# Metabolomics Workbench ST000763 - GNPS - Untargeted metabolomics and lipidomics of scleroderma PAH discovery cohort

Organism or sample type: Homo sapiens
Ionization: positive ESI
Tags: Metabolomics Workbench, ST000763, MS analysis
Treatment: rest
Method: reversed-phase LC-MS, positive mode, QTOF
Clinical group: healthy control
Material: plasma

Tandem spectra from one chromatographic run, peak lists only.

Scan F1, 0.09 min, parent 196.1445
m/z 54.9432 (3.2) m/z 69.9626 (12.8) m/z 71.9415 (13.8) m/z 112.0558 (12.7) m/z 113.9507 (75.2) m/z 154.0963 (18.5) m/z 154.9751 (100.0) m/z 179.0866 (7.7) m/z 196.1442 (35.3)

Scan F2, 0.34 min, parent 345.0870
m/z 93.0164 (13.0) m/z 152.0638 (21.5) m/z 181.9906 (16.5) m/z 183.9883 (48.7) m/z 185.9841 (19.7) m/z 236.9892 (10.0) m/z 255.0786 (18.3) m/z 256.0856 (12.7) m/z 299.0700 (21.8) m/z 301.0821 (23.5) m/z 317.0759 (12.5) m/z 327.9938 (12.7) m/z 328.0660 (100.0) m/z 328.1912 (10.1)

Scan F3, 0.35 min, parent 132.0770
m/z 58.0640 (15.3) m/z 61.0071 (23.5) m/z 68.0471 (5.5) m/z 69.0711 (11.1) m/z 86.0938 (59.9) m/z 90.0520 (100.0) m/z 114.0566 (4.8) m/z 114.0672 (4.8) m/z 115.0814 (10.7)

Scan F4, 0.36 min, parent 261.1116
m/z 96.9222 (100.0) m/z 112.8961 (6.7) m/z 120.9656 (14.5) m/z 178.9297 (3.0) m/z 202.9711 (3.4)

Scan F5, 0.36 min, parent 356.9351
m/z 116.8930 (1.6) m/z 120.9667 (13.5) m/z 274.8243 (2.6) m/z 274.9310 (33.3) m/z 290.9122 (2.2) m/z 356.9344 (100.0)

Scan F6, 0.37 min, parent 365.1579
m/z 112.8960 (63.9) m/z 365.1564 (100.0)

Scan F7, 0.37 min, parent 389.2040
m/z 96.9257 (4.8) m/z 136.9401 (65.0) m/z 290.9056 (100.0)

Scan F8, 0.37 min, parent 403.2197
m/z 136.9408 (22.4) m/z 138.9397 (100.0) m/z 140.9356 (39.6) m/z 150.9751 (24.4) m/z 166.9515 (29.3) m/z 220.9395 (66.7) m/z 222.9383 (41.1) m/z 222.9878 (31.6) m/z 238.9165 (24.2) m/z 260.9277 (21.8) m/z 302.9431 (68.9) m/z 304.9380 (63.2) m/z 320.9167 (68.4) m/z 321.1313 (28.4)

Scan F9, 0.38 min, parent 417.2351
m/z 112.8972 (4.2) m/z 136.9395 (59.0) m/z 137.9432 (3.2) m/z 138.9381 (51.5) m/z 218.9443 (31.1) m/z 220.9386 (30.6) m/z 234.9176 (16.8) m/z 236.9155 (41.3) m/z 237.0297 (3.1) m/z 316.9203 (41.1) m/z 318.9177 (100.0) m/z 334.8913 (11.9) m/z 356.9286 (4.0) m/z 417.2375 (6.2)

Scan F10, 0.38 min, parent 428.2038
m/z 109.9204 (23.1) m/z 136.9415 (27.0) m/z 165.9644 (47.7) m/z 176.0074 (35.7) m/z 176.0705 (22.9) m/z 184.0715 (15.3) m/z 184.0775 (19.5) m/z 192.0385 (25.7) m/z 278.0085 (28.8) m/z 329.9702 (32.6) m/z 329.9795 (24.4) m/z 345.9471 (35.7) m/z 367.9962 (100.0) m/z 428.1993 (95.1)

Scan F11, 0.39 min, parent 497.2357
m/z 136.9401 (100.0) m/z 218.9426 (72.5) m/z 234.9172 (47.3) m/z 260.9253 (3.6) m/z 300.9444 (29.0) m/z 316.9200 (98.0) m/z 332.8948 (23.3) m/z 398.9232 (33.2) m/z 414.9024 (6.9) m/z 497.2361 (78.4)

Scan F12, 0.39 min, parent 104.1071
m/z 58.0656 (17.2) m/z 59.0728 (2.6) m/z 60.0807 (26.3) m/z 104.1042 (100.0)

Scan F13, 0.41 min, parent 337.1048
m/z 136.9407 (4.0) m/z 138.9394 (14.7) m/z 140.9361 (2.8) m/z 172.9072 (1.9) m/z 176.8685 (1.7) m/z 194.8932 (1.0) m/z 236.9131 (8.4) m/z 238.9125 (9.9) m/z 254.8493 (1.2) m/z 269.0012 (1.2) m/z 276.9337 (1.8) m/z 292.8771 (1.4) m/z 292.9016 (2.8) m/z 337.1030 (100.0)

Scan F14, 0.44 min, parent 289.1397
m/z 124.9202 (2.3) m/z 136.9390 (2.0) m/z 138.9406 (0.8) m/z 187.0846 (1.8) m/z 207.0226 (2.4) m/z 207.0502 (1.9) m/z 244.9218 (1.1) m/z 248.1095 (1.6) m/z 289.1409 (100.0)

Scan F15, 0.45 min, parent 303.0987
m/z 78.9594 (4.8) m/z 94.9313 (15.5) m/z 112.8984 (4.8) m/z 136.9419 (40.9) m/z 138.9380 (100.0) m/z 160.8992 (13.1) m/z 160.9620 (5.7) m/z 218.9481 (10.7) m/z 220.9419 (54.1) m/z 221.0335 (4.0) m/z 234.9097 (5.5) m/z 243.1161 (5.6) m/z 258.1478 (5.8) m/z 258.9340 (23.4)

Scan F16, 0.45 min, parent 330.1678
m/z 91.0560 (31.6) m/z 109.1037 (3.5) m/z 149.0193 (35.9) m/z 179.0832 (4.4) m/z 205.0802 (11.3) m/z 239.0618 (5.1) m/z 277.2174 (17.0) m/z 277.2364 (4.1) m/z 286.0081 (7.0) m/z 295.2246 (21.6) m/z 313.0718 (13.2) m/z 313.1443 (26.6) m/z 313.2346 (8.1) m/z 330.1663 (100.0)

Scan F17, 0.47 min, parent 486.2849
m/z 55.0571 (1.5) m/z 83.0873 (4.5) m/z 100.1132 (45.8) m/z 105.0712 (3.4) m/z 267.1227 (1.5) m/z 387.1791 (13.1) m/z 486.2835 (100.0)

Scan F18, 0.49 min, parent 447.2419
m/z 59.0635 (12.4) m/z 60.0673 (2.0) m/z 60.0826 (5.6) m/z 105.0681 (2.1) m/z 133.0633 (3.0) m/z 279.1208 (3.8) m/z 297.1227 (2.8) m/z 346.0231 (2.4) m/z 387.0901 (5.7) m/z 388.1847 (4.4) m/z 429.1815 (3.0) m/z 429.1904 (4.7) m/z 430.1822 (9.2) m/z 447.2418 (100.0)

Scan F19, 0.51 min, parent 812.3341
m/z 425.1356 (100.0) m/z 426.1396 (99.1)

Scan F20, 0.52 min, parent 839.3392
m/z 425.1354 (35.5) m/z 453.1662 (100.0) m/z 839.3392 (12.6)

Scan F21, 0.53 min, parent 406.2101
m/z 69.0363 (4.8) m/z 105.0705 (16.2) m/z 106.0760 (9.4) m/z 121.0664 (11.6) m/z 122.0699 (7.8) m/z 245.1380 (6.7) m/z 268.1263 (5.4) m/z 269.1279 (7.2) m/z 284.0223 (9.7) m/z 346.0212 (60.3) m/z 371.2422 (26.0) m/z 388.1834 (5.5) m/z 389.1871 (100.0) m/z 406.2137 (26.8)

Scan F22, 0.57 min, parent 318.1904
m/z 55.0218 (18.1) m/z 113.0610 (100.0) m/z 301.1677 (29.6) m/z 318.1933 (28.9)

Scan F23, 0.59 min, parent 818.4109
m/z 119.0861 (11.4) m/z 281.1374 (4.8) m/z 387.1790 (27.0) m/z 404.2053 (14.4) m/z 415.2109 (100.0) m/z 432.2373 (47.6) m/z 818.4089 (23.6)

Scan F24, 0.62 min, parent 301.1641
m/z 55.0234 (19.6) m/z 113.0618 (83.3) m/z 132.9382 (18.0) m/z 136.9402 (18.2) m/z 147.0205 (18.9) m/z 180.9773 (100.0) m/z 185.1306 (17.0) m/z 211.0891 (40.7) m/z 240.9929 (19.3) m/z 241.0411 (19.3) m/z 244.9958 (24.4) m/z 248.1687 (19.6) m/z 255.1119 (57.2) m/z 284.1163 (21.0)

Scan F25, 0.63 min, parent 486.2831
m/z 55.0571 (1.4) m/z 83.0937 (1.9) m/z 100.1130 (21.1) m/z 105.0681 (1.3) m/z 121.0714 (1.1) m/z 133.0843 (1.1) m/z 267.1255 (2.6) m/z 387.1740 (6.0) m/z 387.1985 (5.1) m/z 451.3339 (0.7) m/z 469.3300 (5.6) m/z 469.3500 (4.6) m/z 486.2883 (100.0)

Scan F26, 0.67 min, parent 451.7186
m/z 416.3003 (58.8) m/z 416.3197 (49.0) m/z 434.1478 (100.0) m/z 449.8365 (61.1)

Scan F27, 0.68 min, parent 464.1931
m/z 259.0064 (5.8) m/z 297.1234 (3.1) m/z 335.0474 (8.0) m/z 353.1903 (6.5) m/z 391.1078 (47.5) m/z 415.2056 (6.2) m/z 447.1688 (100.0) m/z 447.2070 (25.5) m/z 464.1991 (19.3)

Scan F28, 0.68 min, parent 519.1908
m/z 437.1918 (100.0) m/z 453.1640 (3.5) m/z 459.1688 (3.9) m/z 459.1910 (3.2) m/z 478.1378 (4.0) m/z 519.1907 (19.3)

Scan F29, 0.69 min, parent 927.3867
m/z 453.1599 (14.7) m/z 513.1182 (6.3) m/z 513.1771 (100.0) m/z 867.3585 (24.5) m/z 927.3802 (54.7)

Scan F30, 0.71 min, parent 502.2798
m/z 70.0679 (0.8) m/z 88.0771 (22.6) m/z 88.1132 (13.4) m/z 119.0860 (11.2) m/z 135.0807 (2.7) m/z 281.1365 (2.2) m/z 415.2105 (22.1) m/z 500.6943 (0.9) m/z 502.2823 (100.0)
